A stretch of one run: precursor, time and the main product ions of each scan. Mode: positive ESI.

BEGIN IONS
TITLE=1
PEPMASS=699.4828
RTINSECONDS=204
343.2112 7
345.1914 6
357.1968 6
359.1741 12
359.2096 23
360.2113 8
361.2250 100
362.2302 23
363.2307 5
373.1869 7
375.2012 9
376.2091 9
377.1841 5
377.2183 11
END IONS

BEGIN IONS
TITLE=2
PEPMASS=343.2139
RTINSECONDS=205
91.0227 13
98.9446 16
105.0368 18
107.0550 20
117.0412 19
119.0567 22
129.0439 16
137.0691 16
159.0943 23
177.1411 18
203.0856 23
341.1673 20
341.1964 43
343.2126 100
END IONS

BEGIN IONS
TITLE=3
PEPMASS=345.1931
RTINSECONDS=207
95.0532 12
107.0554 14
119.0581 14
121.0365 12
121.0716 11
133.0740 16
135.0539 13
137.0701 13
143.0594 16
159.0938 13
187.0909 12
343.1781 34
343.2157 24
345.1926 100
END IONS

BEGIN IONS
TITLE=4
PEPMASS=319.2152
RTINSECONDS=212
93.0371 45
95.0535 48
105.0398 54
107.0561 100
119.0569 96
123.0524 51
131.0580 47
133.0748 70
137.0704 51
145.0753 57
147.0916 55
157.0772 70
159.0930 51
161.0728 41
END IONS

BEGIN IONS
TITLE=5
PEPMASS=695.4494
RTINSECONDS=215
231.1170 11
341.1990 4
343.1792 3
357.1945 15
358.1987 5
359.2094 100
360.2140 23
361.1905 9
373.1892 7
375.2050 5
END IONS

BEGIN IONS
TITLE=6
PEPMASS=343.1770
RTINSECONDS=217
97.0334 13
121.0742 12
131.0602 13
133.0739 17
147.0573 15
149.0717 12
161.0719 18
177.1415 14
183.0937 11
189.0345 12
189.0713 19
217.0997 15
341.1950 25
343.1760 100
END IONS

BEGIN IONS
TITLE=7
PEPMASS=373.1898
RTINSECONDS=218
93.0384 4
107.0570 6
131.0598 4
175.0513 5
273.1347 5
275.1123 4
329.1632 6
331.1747 5
353.1611 4
355.1771 11
355.9458 4
357.1928 5
371.1743 39
373.1891 100
END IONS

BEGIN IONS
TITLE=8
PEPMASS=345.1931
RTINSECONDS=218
93.0368 11
105.0389 14
121.0366 11
137.0696 16
145.0755 15
147.0550 17
157.0773 10
159.0929 19
161.0742 14
163.0872 13
179.0836 10
343.1780 38
343.2148 18
345.1919 100
END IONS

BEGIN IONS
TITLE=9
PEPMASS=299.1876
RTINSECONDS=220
91.0221 49
105.0398 71
119.0577 67
121.0736 54
131.0585 69
133.0739 59
135.0526 42
145.0754 84
157.0779 62
159.0925 68
163.0891 100
171.0931 50
173.0740 78
201.1081 39
END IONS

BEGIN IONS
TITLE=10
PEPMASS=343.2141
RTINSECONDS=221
81.0368 8
105.0393 14
107.0561 10
131.0570 8
135.0536 8
145.0736 11
157.0789 13
183.0945 11
189.0679 8
240.2150 15
327.1819 9
341.1667 10
341.1972 15
343.2130 100
END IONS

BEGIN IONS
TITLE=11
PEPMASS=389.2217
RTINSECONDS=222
231.1179 5
325.2025 11
343.2140 100
344.2174 18
389.2176 4
END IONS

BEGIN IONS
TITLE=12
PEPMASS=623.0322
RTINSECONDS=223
289.9293 4
331.9427 8
351.9504 6
393.9633 16
413.9706 10
415.9653 10
455.9828 14
457.9790 4
475.9891 16
477.9843 29
540.0037 81
541.0066 8
558.0148 23
623.0317 100
END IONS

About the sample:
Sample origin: Sarcophyton glaucum
Mass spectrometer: maXis
Study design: Extracts of soft corals collected around an island in Indonesia were profiled by LC-MS/MS for molecular networking of diterpenoids such as cembranes. Samples are individual coral colonies plus reference samples, with no experimental intervention.
Setting: marine, 5-30 m depth
Extract: dichloromethane-methanol (1:1)
Material: soft coral, dried
Method: C18 reverse phase, ESI positive, maXis
Study: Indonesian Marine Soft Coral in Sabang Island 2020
